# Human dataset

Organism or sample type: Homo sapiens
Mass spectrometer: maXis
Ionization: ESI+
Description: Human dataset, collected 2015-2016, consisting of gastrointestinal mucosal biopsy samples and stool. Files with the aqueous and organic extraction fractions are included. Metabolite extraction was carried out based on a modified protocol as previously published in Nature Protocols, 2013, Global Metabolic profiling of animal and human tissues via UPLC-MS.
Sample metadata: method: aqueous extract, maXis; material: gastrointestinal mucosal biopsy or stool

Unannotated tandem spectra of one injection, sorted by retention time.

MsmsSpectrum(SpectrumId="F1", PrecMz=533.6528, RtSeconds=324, mz_values=np.array([102.068, 124.081, 133.086, 134.090, 137.063, 144.077, 146.095, 152.060, 155.099, 166.091, 174.072, 175.097, 177.113, 188.103, 210.119, 221.140, 287.147, 481.263]), intensity_values=np.array([215, 244, 999, 123, 102, 486, 117, 154, 126, 383, 132, 106, 772, 147, 116, 182, 118, 164]))

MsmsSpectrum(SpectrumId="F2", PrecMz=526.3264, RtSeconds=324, mz_values=np.array([102.068, 124.080, 133.086, 134.089, 144.078, 146.094, 155.098, 159.105, 166.090, 175.097, 177.112, 178.116, 221.139, 305.161, 349.185, 393.211, 437.234, 481.269]), intensity_values=np.array([457, 243, 999, 74, 187, 160, 135, 86, 88, 77, 633, 100, 134, 74, 88, 143, 149, 75]))

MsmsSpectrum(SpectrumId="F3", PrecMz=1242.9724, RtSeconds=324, mz_values=np.array([104.054, 129.103, 136.075, 238.121, 256.130, 292.079, 305.100, 339.168, 357.178, 408.109, 431.143, 465.131, 466.133, 467.128, 467.226, 485.237, 536.168, 537.171]), intensity_values=np.array([208, 137, 118, 117, 155, 335, 396, 131, 169, 292, 326, 999, 259, 135, 143, 233, 583, 122]))

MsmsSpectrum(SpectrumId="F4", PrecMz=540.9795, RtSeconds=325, mz_values=np.array([102.068, 124.080, 133.086, 138.033, 144.076, 147.040, 155.100, 166.089, 174.074, 177.113, 182.061, 188.104, 221.138, 232.128, 243.121, 349.181, 435.221, 525.291]), intensity_values=np.array([214, 160, 999, 116, 417, 76, 156, 187, 106, 689, 109, 186, 190, 93, 91, 74, 79, 78]))

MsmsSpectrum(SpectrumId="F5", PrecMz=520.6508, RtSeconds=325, mz_values=np.array([102.067, 110.091, 111.071, 121.103, 124.079, 131.067, 133.086, 144.077, 146.064, 146.093, 155.099, 159.099, 175.093, 177.113, 221.141, 225.083, 285.164, 327.915]), intensity_values=np.array([259, 50, 179, 51, 200, 54, 999, 57, 56, 152, 153, 49, 82, 109, 85, 51, 60, 63]))

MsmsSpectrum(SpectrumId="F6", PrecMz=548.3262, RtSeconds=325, mz_values=np.array([102.067, 124.080, 133.086, 144.077, 146.094, 155.099, 166.089, 174.072, 177.112, 188.102, 199.093, 210.115, 221.138, 243.119, 349.181, 375.201, 393.206, 525.290]), intensity_values=np.array([219, 101, 999, 362, 131, 112, 366, 99, 698, 183, 95, 83, 239, 81, 76, 73, 110, 88]))

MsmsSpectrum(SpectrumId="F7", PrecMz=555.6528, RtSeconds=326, mz_values=np.array([102.066, 122.062, 124.080, 133.086, 134.090, 138.032, 144.077, 147.038, 152.058, 160.046, 166.089, 177.112, 178.115, 182.058, 188.103, 199.092, 210.116, 221.138]), intensity_values=np.array([190, 120, 140, 999, 138, 148, 873, 132, 127, 151, 600, 958, 148, 125, 314, 126, 199, 299]))

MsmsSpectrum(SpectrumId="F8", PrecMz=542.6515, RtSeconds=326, mz_values=np.array([102.067, 124.081, 131.069, 133.086, 134.089, 144.077, 146.093, 155.098, 166.089, 168.106, 175.097, 177.112, 190.123, 221.138, 243.119, 393.207, 437.238, 525.288]), intensity_values=np.array([412, 393, 77, 999, 107, 282, 251, 143, 130, 90, 100, 669, 66, 169, 71, 117, 73, 95]))

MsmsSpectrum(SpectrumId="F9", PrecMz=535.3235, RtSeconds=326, mz_values=np.array([102.067, 111.074, 113.059, 117.091, 124.080, 131.069, 133.085, 134.092, 139.077, 146.094, 155.099, 164.103, 177.112, 178.115, 221.139]), intensity_values=np.array([557, 125, 51, 53, 296, 81, 999, 64, 46, 185, 213, 45, 467, 92, 46]))

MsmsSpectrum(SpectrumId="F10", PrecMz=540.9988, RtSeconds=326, mz_values=np.array([102.067, 111.071, 117.091, 124.080, 133.086, 134.089, 144.076, 146.092, 168.106, 175.093, 177.112, 221.138, 243.117, 265.164, 283.174, 349.178, 437.234, 481.260]), intensity_values=np.array([457, 100, 97, 227, 999, 62, 169, 263, 70, 61, 413, 106, 66, 57, 59, 115, 100, 69]))

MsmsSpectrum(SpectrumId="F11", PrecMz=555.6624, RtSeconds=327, mz_values=np.array([102.067, 124.080, 133.086, 134.089, 144.076, 146.093, 155.100, 166.089, 177.112, 178.117, 188.102, 210.115, 221.139, 347.165, 349.185, 437.237, 481.261, 525.284]), intensity_values=np.array([343, 307, 999, 93, 326, 269, 169, 166, 794, 92, 115, 83, 155, 77, 80, 68, 85, 96]))

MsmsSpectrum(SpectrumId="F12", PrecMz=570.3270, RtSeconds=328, mz_values=np.array([102.069, 124.081, 133.086, 137.062, 138.033, 144.077, 160.045, 166.090, 177.113, 178.115, 182.062, 188.104, 196.085, 210.115, 221.137, 232.129, 265.167, 481.257]), intensity_values=np.array([105, 87, 999, 108, 135, 641, 118, 450, 703, 85, 84, 305, 82, 125, 217, 89, 84, 79]))

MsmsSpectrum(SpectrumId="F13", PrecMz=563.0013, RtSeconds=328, mz_values=np.array([102.068, 124.080, 131.068, 133.086, 134.088, 144.076, 146.093, 155.098, 166.090, 174.072, 177.111, 178.114, 188.101, 196.086, 221.138, 232.127, 331.170, 481.261]), intensity_values=np.array([182, 249, 124, 999, 94, 494, 108, 83, 222, 144, 721, 73, 157, 76, 184, 75, 82, 91]))

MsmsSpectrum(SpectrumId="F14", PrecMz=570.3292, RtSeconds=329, mz_values=np.array([102.067, 124.080, 133.085, 134.088, 135.101, 138.032, 144.076, 146.093, 155.100, 160.045, 166.090, 174.072, 175.095, 177.112, 188.104, 199.093, 221.138, 481.255]), intensity_values=np.array([259, 288, 999, 93, 90, 98, 447, 123, 82, 81, 323, 130, 102, 751, 153, 105, 261, 109]))

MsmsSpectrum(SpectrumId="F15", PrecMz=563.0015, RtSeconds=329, mz_values=np.array([102.067, 117.091, 124.081, 131.071, 133.086, 144.077, 146.092, 155.099, 166.089, 168.105, 177.111, 178.114, 221.136, 265.163]), intensity_values=np.array([325, 45, 328, 51, 999, 41, 160, 111, 65, 45, 395, 41, 82, 41]))

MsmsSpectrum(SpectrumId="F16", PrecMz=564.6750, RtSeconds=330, mz_values=np.array([102.068, 111.073, 124.080, 131.070, 133.086, 134.088, 146.093, 155.097, 159.104, 175.097, 177.112, 178.114, 221.138]), intensity_values=np.array([503, 61, 419, 56, 999, 99, 172, 198, 41, 50, 400, 50, 83]))

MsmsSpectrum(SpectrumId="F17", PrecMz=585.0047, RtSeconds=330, mz_values=np.array([102.068, 124.081, 133.085, 144.077, 146.093, 155.099, 166.089, 177.112, 182.058, 188.103, 199.094, 210.116, 221.137, 232.127, 254.141, 437.230, 463.249, 569.305]), intensity_values=np.array([157, 260, 999, 659, 155, 219, 445, 775, 114, 350, 145, 169, 260, 142, 157, 116, 117, 105]))

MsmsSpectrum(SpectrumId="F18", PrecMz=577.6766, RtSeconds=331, mz_values=np.array([102.067, 115.074, 117.091, 124.081, 131.069, 133.086, 134.090, 144.077, 146.093, 155.098, 166.089, 175.093, 177.112, 178.116, 179.126, 188.102, 210.118, 221.138]), intensity_values=np.array([342, 62, 58, 499, 79, 999, 65, 239, 213, 195, 158, 77, 657, 62, 62, 116, 108, 150]))

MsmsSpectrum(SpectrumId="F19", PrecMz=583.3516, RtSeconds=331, mz_values=np.array([102.067, 111.073, 124.080, 133.086, 134.090, 144.076, 146.094, 155.098, 166.090, 168.107, 177.112, 188.103, 199.125, 210.115, 221.137, 393.210, 481.259, 525.287]), intensity_values=np.array([449, 67, 143, 999, 84, 328, 242, 292, 164, 108, 511, 90, 64, 76, 191, 71, 77, 88]))

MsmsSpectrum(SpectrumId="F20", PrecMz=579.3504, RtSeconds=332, mz_values=np.array([102.067, 111.073, 113.059, 115.073, 117.090, 120.079, 124.081, 133.086, 134.088, 144.075, 146.093, 155.099, 168.105, 175.096, 177.111, 178.117, 199.127, 221.139]), intensity_values=np.array([615, 56, 60, 63, 52, 55, 344, 999, 68, 57, 203, 209, 72, 104, 456, 64, 51, 124]))

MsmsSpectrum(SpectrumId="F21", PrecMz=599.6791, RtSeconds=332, mz_values=np.array([102.068, 124.081, 133.086, 137.064, 138.032, 144.076, 155.100, 166.089, 174.072, 177.111, 178.114, 188.101, 199.092, 210.115, 221.139, 232.127, 507.277, 525.287]), intensity_values=np.array([103, 145, 999, 77, 83, 596, 87, 571, 77, 581, 92, 269, 80, 132, 185, 101, 88, 82]))

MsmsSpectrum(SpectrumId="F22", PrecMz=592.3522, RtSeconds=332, mz_values=np.array([102.068, 124.080, 133.086, 134.089, 144.075, 146.093, 155.098, 166.090, 175.093, 177.111, 188.102, 210.115, 221.137, 287.145, 305.153, 393.208, 394.212, 525.290]), intensity_values=np.array([349, 284, 999, 100, 589, 283, 145, 368, 129, 741, 281, 73, 303, 109, 104, 127, 75, 127]))

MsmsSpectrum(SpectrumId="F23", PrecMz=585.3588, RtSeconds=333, mz_values=np.array([102.067, 111.074, 117.091, 124.081, 133.086, 144.077, 146.093, 155.096, 166.088, 168.106, 176.100, 177.111, 188.100, 201.111, 221.137, 243.115, 437.232, 567.303]), intensity_values=np.array([509, 72, 80, 245, 999, 227, 131, 189, 148, 89, 71, 579, 79, 73, 153, 76, 103, 73]))

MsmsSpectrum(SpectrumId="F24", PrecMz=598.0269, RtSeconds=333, mz_values=np.array([102.068, 117.091, 124.080, 131.070, 133.086, 134.089, 144.076, 146.093, 155.099, 166.089, 177.112, 178.114, 188.103, 199.096, 221.139, 265.160, 481.258, 525.289]), intensity_values=np.array([414, 149, 382, 114, 942, 92, 403, 217, 301, 265, 999, 108, 104, 84, 263, 103, 88, 107]))

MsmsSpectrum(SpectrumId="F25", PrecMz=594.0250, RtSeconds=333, mz_values=np.array([102.067, 113.059, 115.074, 117.091, 124.080, 131.069, 133.086, 134.090, 144.076, 146.093, 155.097, 159.099, 168.106, 175.097, 177.112, 199.125, 221.138, 371.226]), intensity_values=np.array([393, 50, 43, 59, 292, 51, 999, 85, 70, 263, 223, 48, 74, 50, 539, 66, 47, 47]))

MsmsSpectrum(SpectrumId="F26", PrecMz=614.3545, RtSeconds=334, mz_values=np.array([122.064, 124.080, 133.085, 144.076, 146.093, 160.047, 166.089, 174.073, 175.097, 177.111, 188.102, 210.116, 221.138, 232.128, 254.141, 287.147, 393.210, 419.225]), intensity_values=np.array([172, 97, 999, 617, 75, 90, 372, 80, 76, 610, 269, 151, 257, 131, 166, 82, 76, 84]))

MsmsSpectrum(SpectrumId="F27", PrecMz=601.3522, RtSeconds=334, mz_values=np.array([102.067, 111.073, 124.080, 133.086, 134.088, 144.077, 146.094, 155.098, 166.090, 168.110, 177.112, 188.102, 199.125, 210.113, 215.126, 391.187, 481.258, 569.313]), intensity_values=np.array([563, 76, 455, 999, 115, 456, 228, 179, 231, 186, 667, 129, 120, 74, 100, 67, 120, 67]))

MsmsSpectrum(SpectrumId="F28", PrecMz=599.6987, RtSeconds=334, mz_values=np.array([102.067, 117.089, 124.080, 133.086, 144.077, 146.092, 155.097, 166.090, 175.095, 177.111, 178.114, 199.127, 215.126, 221.136, 265.165, 437.236, 481.254, 569.305]), intensity_values=np.array([345, 129, 398, 999, 180, 386, 214, 161, 99, 624, 124, 94, 105, 211, 112, 137, 147, 114]))

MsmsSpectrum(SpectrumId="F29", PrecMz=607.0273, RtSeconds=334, mz_values=np.array([102.068, 124.080, 131.069, 133.085, 144.075, 146.093, 155.099, 166.089, 168.103, 175.095, 177.111, 178.114, 188.103, 199.091, 210.118, 221.137, 243.120, 347.169]), intensity_values=np.array([332, 372, 97, 999, 271, 260, 248, 285, 94, 134, 719, 141, 132, 62, 111, 128, 103, 61]))

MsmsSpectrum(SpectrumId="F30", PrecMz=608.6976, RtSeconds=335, mz_values=np.array([102.067, 117.090, 124.081, 131.070, 133.086, 134.088, 144.074, 146.093, 152.059, 155.098, 168.109, 175.095, 177.112, 188.103, 199.122, 221.138, 265.174, 481.258]), intensity_values=np.array([510, 44, 245, 52, 999, 91, 99, 179, 42, 197, 58, 75, 503, 51, 43, 94, 59, 50]))

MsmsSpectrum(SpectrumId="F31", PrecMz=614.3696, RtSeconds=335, mz_values=np.array([102.067, 113.058, 117.091, 124.080, 133.085, 134.090, 144.075, 146.093, 155.100, 166.089, 168.106, 177.111, 188.102, 221.137, 265.164, 393.206, 437.235, 525.291]), intensity_values=np.array([398, 85, 85, 260, 999, 87, 281, 405, 170, 298, 88, 833, 137, 256, 92, 96, 98, 78]))

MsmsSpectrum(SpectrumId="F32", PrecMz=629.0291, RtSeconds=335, mz_values=np.array([102.068, 124.079, 131.069, 133.085, 144.076, 146.092, 166.089, 175.097, 177.111, 178.115, 188.102, 199.094, 210.116, 221.138, 232.127, 276.159, 435.219, 613.334]), intensity_values=np.array([137, 260, 162, 999, 779, 131, 542, 111, 860, 142, 270, 110, 144, 283, 208, 130, 200, 121]))

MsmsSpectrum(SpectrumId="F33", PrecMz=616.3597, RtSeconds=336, mz_values=np.array([102.067, 111.072, 124.079, 125.091, 131.068, 133.085, 144.076, 146.093, 155.098, 157.084, 166.090, 168.106, 177.111, 199.124, 221.137, 305.158, 349.177, 437.237]), intensity_values=np.array([359, 75, 276, 87, 80, 999, 210, 346, 142, 74, 189, 116, 684, 90, 191, 79, 84, 83]))

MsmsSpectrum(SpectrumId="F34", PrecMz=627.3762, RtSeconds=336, mz_values=np.array([102.068, 124.080, 133.085, 144.076, 147.042, 155.100, 160.046, 166.089, 177.111, 182.058, 188.102, 199.090, 210.115, 221.136, 254.140, 437.235, 613.337, 624.029]), intensity_values=np.array([236, 169, 999, 529, 156, 314, 169, 717, 822, 206, 392, 180, 205, 287, 163, 179, 177, 458]))

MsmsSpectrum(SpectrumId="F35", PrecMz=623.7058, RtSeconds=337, mz_values=np.array([477.986, 540.004, 622.027]), intensity_values=np.array([51, 116, 999]))

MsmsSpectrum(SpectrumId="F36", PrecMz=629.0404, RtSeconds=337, mz_values=np.array([102.067, 111.071, 124.080, 131.069, 133.085, 134.089, 144.077, 146.092, 155.098, 166.089, 168.108, 175.095, 177.111, 178.115, 188.103, 221.137, 309.192, 437.234]), intensity_values=np.array([250, 76, 396, 81, 999, 124, 306, 239, 185, 168, 73, 80, 692, 104, 88, 258, 80, 100]))

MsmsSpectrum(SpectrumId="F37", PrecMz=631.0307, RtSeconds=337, mz_values=np.array([102.067, 117.089, 124.080, 131.073, 133.085, 134.089, 144.076, 146.094, 155.098, 166.089, 168.104, 175.098, 177.111, 199.123, 210.113, 221.137, 309.186, 437.233]), intensity_values=np.array([394, 95, 292, 146, 999, 107, 223, 237, 206, 133, 99, 86, 641, 82, 107, 129, 87, 90]))

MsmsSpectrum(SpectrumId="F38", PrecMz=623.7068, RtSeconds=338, mz_values=np.array([477.985, 540.002, 558.012, 622.025]), intensity_values=np.array([51, 103, 40, 999]))

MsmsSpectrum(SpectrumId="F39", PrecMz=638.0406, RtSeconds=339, mz_values=np.array([102.067, 115.075, 117.087, 124.079, 129.103, 131.071, 133.085, 134.087, 144.073, 146.093, 155.098, 166.091, 168.108, 175.095, 177.110, 178.115, 221.136, 595.321]), intensity_values=np.array([318, 76, 70, 340, 70, 61, 999, 68, 63, 154, 185, 56, 58, 65, 391, 70, 75, 62]))

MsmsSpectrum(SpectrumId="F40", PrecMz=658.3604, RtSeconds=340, mz_values=np.array([102.062, 117.087, 124.076, 133.081, 134.087, 144.070, 155.096, 166.083, 177.105, 188.099, 190.112, 199.115, 204.068, 218.091, 221.132, 309.184, 349.171, 393.198]), intensity_values=np.array([409, 208, 362, 947, 177, 414, 231, 779, 999, 326, 201, 213, 152, 161, 213, 158, 148, 168]))

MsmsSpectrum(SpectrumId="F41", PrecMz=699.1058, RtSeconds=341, mz_values=np.array([110.067, 120.076, 129.100, 136.071, 159.105, 169.091, 173.122, 185.121, 187.101, 187.137, 201.114, 209.095, 280.131, 298.129, 342.131, 365.219, 393.207, 494.251]), intensity_values=np.array([999, 500, 378, 297, 289, 457, 673, 361, 420, 321, 543, 285, 292, 380, 304, 407, 395, 559]))

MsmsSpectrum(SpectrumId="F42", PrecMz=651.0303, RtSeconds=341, mz_values=np.array([101.063, 102.064, 110.067, 117.085, 124.076, 129.096, 131.065, 133.080, 136.076, 144.069, 146.088, 155.092, 168.097, 177.108, 178.109, 199.120, 237.120, 250.084]), intensity_values=np.array([100, 477, 194, 153, 219, 138, 118, 999, 155, 112, 297, 320, 275, 533, 127, 110, 116, 124]))

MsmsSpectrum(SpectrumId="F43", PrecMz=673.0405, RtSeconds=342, mz_values=np.array([102.066, 113.054, 124.076, 132.074, 133.083, 144.073, 159.088, 166.084, 177.106, 195.079, 199.113, 201.092, 210.106, 212.125, 215.122, 221.129, 394.198, 472.186]), intensity_values=np.array([176, 138, 345, 125, 525, 347, 141, 320, 999, 137, 202, 133, 147, 145, 156, 244, 126, 142]))

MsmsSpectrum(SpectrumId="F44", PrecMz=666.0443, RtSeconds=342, mz_values=np.array([102.064, 111.067, 124.076, 129.102, 133.080, 146.088, 155.092, 168.100, 177.106, 183.087, 199.123, 221.136, 235.087, 539.987, 580.710, 614.990, 622.008, 623.007]), intensity_values=np.array([308, 91, 85, 90, 317, 129, 116, 128, 318, 63, 100, 107, 63, 96, 65, 67, 999, 155]))

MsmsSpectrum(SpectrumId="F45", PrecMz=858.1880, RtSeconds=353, mz_values=np.array([104.051, 110.070, 120.080, 129.102, 136.074, 166.085, 209.135, 213.158, 217.080, 229.083, 237.132, 276.171, 284.127, 292.074, 312.229, 406.179, 465.121, 650.820]), intensity_values=np.array([292, 251, 917, 999, 701, 368, 337, 717, 294, 257, 384, 268, 417, 306, 568, 325, 388, 264]))

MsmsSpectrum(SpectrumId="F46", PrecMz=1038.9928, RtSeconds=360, mz_values=np.array([120.080, 129.102, 130.064, 132.080, 136.076, 159.091, 160.094, 187.090, 233.096, 260.139, 261.093, 272.126, 275.210, 286.135, 288.133, 316.130, 373.179, 773.355]), intensity_values=np.array([411, 850, 265, 193, 410, 999, 212, 231, 217, 264, 199, 233, 232, 209, 252, 315, 193, 330]))

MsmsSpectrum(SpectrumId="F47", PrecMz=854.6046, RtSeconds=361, mz_values=np.array([101.074, 102.052, 110.071, 120.080, 129.102, 136.075, 137.077, 172.116, 186.128, 201.087, 201.123, 215.138, 240.132, 257.162, 258.101, 295.139, 486.271, 553.830]), intensity_values=np.array([149, 146, 129, 372, 999, 381, 127, 136, 121, 122, 197, 183, 158, 131, 112, 201, 117, 112]))

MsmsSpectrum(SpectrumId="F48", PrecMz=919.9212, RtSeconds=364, mz_values=np.array([102.057, 110.072, 120.081, 129.101, 130.064, 136.075, 159.091, 160.095, 172.115, 185.088, 185.166, 217.136, 233.097, 244.092, 261.094, 288.136, 794.396, 815.359]), intensity_values=np.array([272, 261, 765, 999, 573, 515, 879, 257, 262, 213, 258, 272, 435, 258, 253, 264, 236, 220]))

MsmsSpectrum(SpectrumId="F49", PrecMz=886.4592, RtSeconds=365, mz_values=np.array([120.080, 129.101, 136.075, 159.089, 185.163, 187.106, 199.186, 201.124, 227.175, 231.121, 244.126, 255.103, 266.139, 286.154, 326.241, 548.287, 732.482, 820.407]), intensity_values=np.array([999, 827, 896, 669, 283, 367, 305, 359, 330, 261, 312, 263, 315, 278, 367, 258, 266, 271]))

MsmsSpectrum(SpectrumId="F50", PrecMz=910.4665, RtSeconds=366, mz_values=np.array([104.050, 110.071, 120.079, 129.102, 136.075, 159.092, 171.110, 195.111, 199.146, 201.126, 213.160, 214.155, 226.119, 226.158, 233.157, 295.148, 367.174, 426.206]), intensity_values=np.array([247, 363, 870, 999, 342, 335, 221, 205, 209, 223, 371, 219, 215, 384, 234, 219, 207, 211]))

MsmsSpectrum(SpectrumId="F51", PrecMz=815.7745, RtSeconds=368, mz_values=np.array([103.053, 110.070, 120.080, 126.055, 129.101, 136.074, 159.088, 171.073, 199.108, 204.085, 216.098, 226.118, 227.101, 238.115, 242.193, 382.136, 423.225, 622.035]), intensity_values=np.array([175, 237, 999, 202, 989, 346, 252, 188, 246, 191, 203, 237, 205, 212, 184, 197, 203, 181]))

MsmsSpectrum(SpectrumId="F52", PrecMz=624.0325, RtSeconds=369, mz_values=np.array([477.987, 540.005, 558.015, 622.029]), intensity_values=np.array([54, 137, 54, 999]))

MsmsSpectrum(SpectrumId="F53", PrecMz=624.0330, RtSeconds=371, mz_values=np.array([477.989, 540.005, 558.015, 622.029]), intensity_values=np.array([49, 118, 40, 999]))

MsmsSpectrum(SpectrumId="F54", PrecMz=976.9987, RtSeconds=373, mz_values=np.array([120.080, 129.101, 130.064, 136.074, 159.092, 159.124, 169.091, 188.073, 202.081, 216.114, 261.090, 326.168, 382.153, 385.181, 610.763, 674.934, 813.391, 929.450]), intensity_values=np.array([209, 999, 341, 300, 242, 198, 160, 191, 242, 189, 166, 219, 161, 186, 193, 164, 171, 165]))

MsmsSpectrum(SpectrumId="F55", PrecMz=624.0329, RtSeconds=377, mz_values=np.array([477.989, 540.005, 558.015, 622.029]), intensity_values=np.array([47, 124, 44, 999]))

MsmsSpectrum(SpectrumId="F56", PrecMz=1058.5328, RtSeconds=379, mz_values=np.array([120.080, 127.051, 129.100, 159.092, 185.125, 187.147, 201.101, 201.121, 213.157, 228.169, 233.162, 242.149, 261.151, 286.123, 411.190, 413.170, 524.266, 737.693]), intensity_values=np.array([783, 368, 999, 332, 243, 237, 237, 283, 225, 386, 263, 239, 239, 230, 289, 228, 265, 237]))

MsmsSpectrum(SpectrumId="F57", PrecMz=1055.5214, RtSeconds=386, mz_values=np.array([120.080, 129.102, 185.165, 187.107, 202.086, 212.103, 215.101, 228.169, 231.168, 235.108, 243.134, 245.124, 258.109, 261.157, 312.151, 326.133, 344.141, 390.203]), intensity_values=np.array([668, 999, 225, 331, 209, 198, 340, 266, 322, 248, 453, 236, 199, 250, 240, 235, 214, 235]))

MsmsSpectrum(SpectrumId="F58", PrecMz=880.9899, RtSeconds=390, mz_values=np.array([110.072, 120.081, 129.102, 130.063, 136.076, 157.096, 159.092, 171.111, 181.096, 185.126, 186.124, 187.145, 199.070, 215.138, 239.111, 259.104, 316.187, 823.507]), intensity_values=np.array([287, 965, 999, 228, 361, 204, 442, 220, 221, 218, 192, 245, 255, 229, 223, 200, 284, 194]))

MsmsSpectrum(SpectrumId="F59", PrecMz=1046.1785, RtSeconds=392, mz_values=np.array([110.072, 120.079, 129.102, 136.075, 159.090, 183.114, 185.090, 200.143, 213.090, 227.106, 229.105, 240.131, 243.136, 254.120, 296.155, 372.185, 500.774, 525.258]), intensity_values=np.array([458, 345, 999, 977, 345, 300, 356, 300, 282, 248, 256, 402, 324, 298, 259, 284, 308, 259]))

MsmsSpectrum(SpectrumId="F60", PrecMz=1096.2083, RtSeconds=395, mz_values=np.array([120.080, 129.102, 136.076, 216.097, 231.102, 242.153, 259.105, 277.117, 284.123, 346.139, 356.150, 716.440, 717.443, 823.507, 824.009, 889.537, 1047.097, 1047.608]), intensity_values=np.array([999, 646, 181, 284, 191, 209, 395, 204, 211, 220, 196, 274, 191, 437, 322, 411, 301, 358]))
